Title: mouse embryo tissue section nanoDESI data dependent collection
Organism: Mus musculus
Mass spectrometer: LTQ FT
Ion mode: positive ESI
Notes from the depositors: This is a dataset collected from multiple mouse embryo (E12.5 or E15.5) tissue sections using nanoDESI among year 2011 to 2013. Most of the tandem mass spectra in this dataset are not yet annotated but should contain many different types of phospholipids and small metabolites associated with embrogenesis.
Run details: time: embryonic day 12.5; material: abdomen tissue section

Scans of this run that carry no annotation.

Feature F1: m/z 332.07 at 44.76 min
    219.097=34
    240.143=72
    263.044=58
    271.115=48
    273.145=62
    285.083=88
    287.185=49
    299.201=56
    313.124=100
    314.028=57

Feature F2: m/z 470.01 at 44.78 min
    329.227=100
    346.072=8
    355.405=8
    401.107=13
    409.313=9
    423.155=13
    437.350=33
    438.390=8
    451.300=25
    452.345=11

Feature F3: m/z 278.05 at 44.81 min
    162.964=28
    203.073=35
    209.114=29
    219.194=41
    231.167=33
    233.187=80
    235.116=34
    245.098=71
    259.197=100
    261.268=29

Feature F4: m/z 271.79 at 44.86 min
    111.034=31
    135.009=94
    181.093=15
    203.071=100
    211.159=20
    225.028=85
    227.050=17
    239.142=35
    253.081=39
    254.201=16

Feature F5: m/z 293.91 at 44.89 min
    181.121=15
    205.179=13
    233.184=22
    235.113=69
    245.271=18
    247.153=29
    249.062=29
    261.114=44
    275.135=100
    276.152=15

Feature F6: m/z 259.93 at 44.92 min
    187.015=49
    191.115=75
    195.001=29
    199.099=39
    201.152=27
    212.993=92
    215.070=27
    227.079=90
    229.110=26
    241.076=100

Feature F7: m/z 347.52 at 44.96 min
    136.083=21
    235.121=23
    284.300=51
    289.310=47
    291.037=28
    301.007=52
    303.143=34
    315.194=26
    329.153=100
    330.210=34

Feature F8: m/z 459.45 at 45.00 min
    235.101=59
    347.101=100
    364.680=10
    391.028=17
    399.121=19
    413.052=36
    415.328=18
    417.289=11
    427.287=17
    441.364=34

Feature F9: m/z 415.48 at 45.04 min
    170.989=7
    172.020=4
    188.937=9
    190.119=4
    301.166=48
    302.202=100
    303.223=10
    347.049=3
    369.084=6
    397.363=5

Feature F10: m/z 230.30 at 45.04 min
    125.044=20
    126.092=36
    162.923=19
    183.153=18
    184.926=33
    186.999=24
    198.149=42
    211.100=21
    212.208=100
    213.110=52

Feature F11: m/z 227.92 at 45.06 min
    139.886=4
    141.045=35
    153.053=3
    159.069=25
    169.143=5
    180.987=9
    183.027=100
    184.015=8
    195.053=15
    209.119=9

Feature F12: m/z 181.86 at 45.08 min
    123.056=100
    124.074=6
    125.045=5
    135.078=6
    136.082=7
    137.022=6
    149.067=6
    163.093=32
    164.104=11
    165.004=21

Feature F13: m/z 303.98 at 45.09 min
    235.157=100
    243.160=30
    245.162=30
    247.111=29
    257.195=45
    259.147=33
    261.277=28
    271.128=84
    285.060=90
    287.180=56

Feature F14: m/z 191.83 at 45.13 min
    62.987=8
    119.078=7
    133.064=7
    135.082=9
    144.887=17
    149.124=11
    159.005=13
    173.010=59
    173.994=100
    174.958=24

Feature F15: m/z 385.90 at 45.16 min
    273.098=19
    287.229=69
    317.057=41
    324.363=100
    325.269=17
    338.959=29
    341.228=41
    345.292=17
    353.242=32
    367.256=51

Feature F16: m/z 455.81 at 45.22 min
    315.143=54
    329.287=43
    387.041=27
    409.041=43
    410.242=18
    411.192=18
    423.492=100
    436.535=18
    437.183=50
    440.106=65

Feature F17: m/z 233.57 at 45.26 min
    164.973=59
    172.223=18
    173.141=91
    175.089=28
    187.086=36
    189.000=37
    190.119=18
    201.142=31
    215.044=100
    216.077=56

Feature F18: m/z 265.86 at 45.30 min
    135.087=23
    167.053=91
    193.065=18
    205.136=27
    207.133=62
    218.979=63
    221.136=52
    233.216=51
    247.185=100
    248.146=35

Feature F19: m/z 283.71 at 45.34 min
    165.043=23
    197.076=23
    225.141=30
    227.096=23
    237.184=32
    239.057=44
    251.160=44
    255.131=31
    265.111=100
    266.152=30

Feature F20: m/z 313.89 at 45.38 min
    180.990=16
    227.092=51
    245.047=17
    253.146=24
    267.076=26
    268.913=100
    271.140=53
    281.228=38
    295.053=59
    296.156=17

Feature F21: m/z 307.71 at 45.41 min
    125.098=27
    193.085=18
    233.088=18
    239.045=19
    249.145=78
    261.147=38
    263.111=34
    275.190=73
    289.109=100
    290.143=22

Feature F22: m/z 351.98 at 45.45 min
    275.086=35
    291.339=28
    293.286=61
    305.107=43
    307.152=29
    319.284=100
    321.328=25
    333.215=72
    334.191=30
    335.136=44

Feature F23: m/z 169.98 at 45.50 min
    81.007=4
    95.119=14
    109.044=4
    123.050=6
    125.068=14
    137.056=18
    138.094=6
    151.036=36
    152.081=100
    153.195=4

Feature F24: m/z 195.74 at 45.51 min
    80.990=23
    121.024=32
    134.079=32
    134.977=47
    139.101=40
    148.947=47
    151.122=18
    162.940=100
    177.111=58
    178.101=49

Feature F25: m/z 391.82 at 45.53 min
    148.992=100
    167.025=20
    260.870=12
    277.301=3
    278.959=35
    333.187=8
    345.143=5
    359.329=7
    373.212=10
    374.093=6

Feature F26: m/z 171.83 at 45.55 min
    66.935=6
    109.913=62
    110.977=43
    111.947=7
    135.105=9
    139.087=38
    142.977=16
    153.048=100
    154.037=28
    155.117=14

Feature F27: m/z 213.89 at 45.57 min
    127.065=9
    138.910=18
    153.003=55
    167.119=11
    169.119=31
    181.023=100
    182.098=18
    183.170=10
    195.041=76
    196.106=23

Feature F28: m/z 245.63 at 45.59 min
    177.142=20
    187.104=42
    199.151=42
    200.091=32
    201.192=32
    213.141=64
    214.107=30
    217.102=20
    227.039=96
    228.125=100

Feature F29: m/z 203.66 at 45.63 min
    112.038=30
    130.173=20
    134.975=78
    156.979=54
    158.010=13
    159.120=95
    171.061=20
    175.004=100
    185.051=22
    186.217=17

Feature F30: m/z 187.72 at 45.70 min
    68.985=18
    110.918=80
    124.091=11
    125.030=35
    131.075=16
    143.032=36
    155.082=100
    168.993=45
    170.025=25
    171.089=44

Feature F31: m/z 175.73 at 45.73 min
    107.946=14
    112.102=12
    116.076=45
    129.081=31
    130.100=41
    131.038=58
    147.024=71
    157.027=93
    158.060=100
    159.140=32

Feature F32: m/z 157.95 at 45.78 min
    79.003=5
    84.036=3
    89.094=100
    91.032=22
    110.145=2
    111.039=5
    125.067=49
    126.025=3
    128.901=2
    138.948=14

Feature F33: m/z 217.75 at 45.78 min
    80.934=59
    91.027=31
    149.045=41
    157.183=24
    158.093=36
    171.000=31
    173.038=31
    185.086=34
    199.088=86
    200.149=100

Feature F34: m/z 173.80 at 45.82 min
    83.048=28
    85.010=24
    104.975=22
    113.100=35
    127.093=20
    131.072=18
    143.090=77
    154.980=100
    156.138=90
    157.144=36

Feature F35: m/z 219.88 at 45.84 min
    90.984=22
    133.006=12
    145.086=24
    159.067=14
    173.073=100
    177.150=14
    190.949=13
    200.946=39
    202.123=13
    203.102=19

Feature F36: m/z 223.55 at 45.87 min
    155.138=47
    165.065=15
    177.012=34
    179.054=97
    180.153=17
    191.146=100
    192.154=16
    205.074=25
    206.093=43
    207.128=17

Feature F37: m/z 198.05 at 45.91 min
    123.114=24
    124.973=43
    130.984=19
    137.126=21
    139.115=33
    154.105=20
    165.063=100
    166.148=25
    179.041=71
    180.048=34

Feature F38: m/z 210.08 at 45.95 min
    146.002=31
    148.999=41
    151.063=30
    163.058=23
    165.048=28
    177.072=100
    178.175=23
    191.157=89
    192.044=42
    193.172=37

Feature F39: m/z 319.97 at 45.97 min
    204.998=8
    207.055=7
    257.278=14
    261.196=20
    273.106=15
    275.136=10
    287.233=100
    288.188=7
    301.167=35
    302.171=9

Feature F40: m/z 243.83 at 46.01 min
    145.162=69
    155.069=21
    174.955=100
    183.128=17
    197.061=49
    198.984=45
    211.047=60
    225.005=89
    226.140=66
    227.116=23

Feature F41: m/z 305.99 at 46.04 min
    233.149=26
    236.982=46
    238.072=20
    245.126=24
    247.147=29
    259.072=35
    261.115=43
    273.186=33
    287.111=100
    288.090=36

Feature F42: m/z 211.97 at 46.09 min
    123.107=36
    125.074=34
    149.127=23
    165.047=53
    167.160=100
    179.043=65
    183.091=25
    193.011=65
    194.020=44
    195.142=31

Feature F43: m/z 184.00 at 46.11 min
    69.068=10
    85.959=58
    123.121=13
    124.145=10
    125.014=86
    138.979=14
    142.171=10
    150.986=34
    165.042=100
    166.091=30

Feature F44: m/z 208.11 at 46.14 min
    146.981=18
    149.125=11
    163.001=100
    165.133=13
    174.989=47
    176.079=20
    177.091=11
    189.106=31
    190.120=19
    191.011=25

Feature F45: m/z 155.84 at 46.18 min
    69.097=5
    94.978=26
    110.143=100
    111.096=7
    112.017=7
    123.071=53
    127.158=14
    136.975=75
    138.068=33
    140.005=6

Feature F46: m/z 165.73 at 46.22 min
    75.053=14
    93.005=12
    120.072=100
    121.111=52
    122.078=11
    123.072=10
    137.069=8
    146.951=98
    147.996=33
    149.128=18

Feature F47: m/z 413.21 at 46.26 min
    171.045=8
    189.068=11
    301.137=100
    302.250=13

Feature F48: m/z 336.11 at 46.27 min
    275.184=24
    277.164=67
    289.197=23
    291.190=27
    303.203=100
    304.161=24
    305.148=26
    317.201=98
    318.156=49
    319.270=53

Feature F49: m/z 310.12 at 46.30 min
    165.071=23
    221.113=42
    249.168=21
    251.122=50
    263.105=31
    265.056=33
    277.236=98
    278.164=32
    291.191=100
    292.201=24

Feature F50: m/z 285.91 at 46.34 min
    165.176=14
    195.099=16
    199.165=37
    216.972=27
    239.115=54
    241.068=64
    243.128=18
    253.168=40
    267.148=54
    268.322=100

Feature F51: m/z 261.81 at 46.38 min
    134.991=81
    149.109=17
    201.245=16
    203.195=90
    205.054=15
    215.114=17
    217.205=24
    229.109=41
    243.053=100
    244.133=18

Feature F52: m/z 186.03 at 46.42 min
    93.007=5
    111.058=10
    125.025=12
    141.113=14
    152.980=100
    154.151=13
    157.064=31
    166.994=60
    168.012=50
    169.189=5

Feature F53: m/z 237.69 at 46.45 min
    135.942=50
    170.090=62
    177.039=82
    179.027=65
    191.022=44
    193.019=80
    205.137=79
    219.083=100
    220.093=63
    221.076=71

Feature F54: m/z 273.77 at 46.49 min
    91.002=27
    159.096=18
    204.969=97
    213.244=18
    215.184=45
    227.043=39
    229.149=21
    241.081=61
    255.144=100
    256.170=59

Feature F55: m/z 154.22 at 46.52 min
    69.029=42
    95.094=23
    110.944=26
    122.039=29
    123.131=23
    125.112=19
    127.152=13
    135.064=38
    136.023=100
    137.089=38

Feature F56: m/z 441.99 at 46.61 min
    299.052=8
    315.222=100
    316.239=20
    373.444=9
    381.243=9
    395.060=12
    399.294=78
    413.259=10
    423.082=9
    424.135=10

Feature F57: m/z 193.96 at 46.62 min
    104.886=22
    133.010=52
    135.019=100
    147.061=22
    149.061=58
    151.050=22
    161.075=24
    175.067=93
    176.078=72
    177.170=29

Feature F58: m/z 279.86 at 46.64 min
    148.969=34
    167.041=17
    191.112=18
    205.107=100
    207.221=16
    221.080=98
    223.166=18
    233.088=54
    247.213=19
    261.020=91

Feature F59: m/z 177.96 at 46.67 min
    62.950=15
    105.061=27
    120.983=20
    131.008=26
    132.859=27
    135.148=26
    149.151=100
    159.113=24
    160.029=23
    161.042=24

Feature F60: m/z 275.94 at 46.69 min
    162.978=34
    203.018=29
    207.023=100
    217.123=48
    229.170=36
    231.163=35
    233.282=38
    243.149=33
    257.088=90
    258.081=33
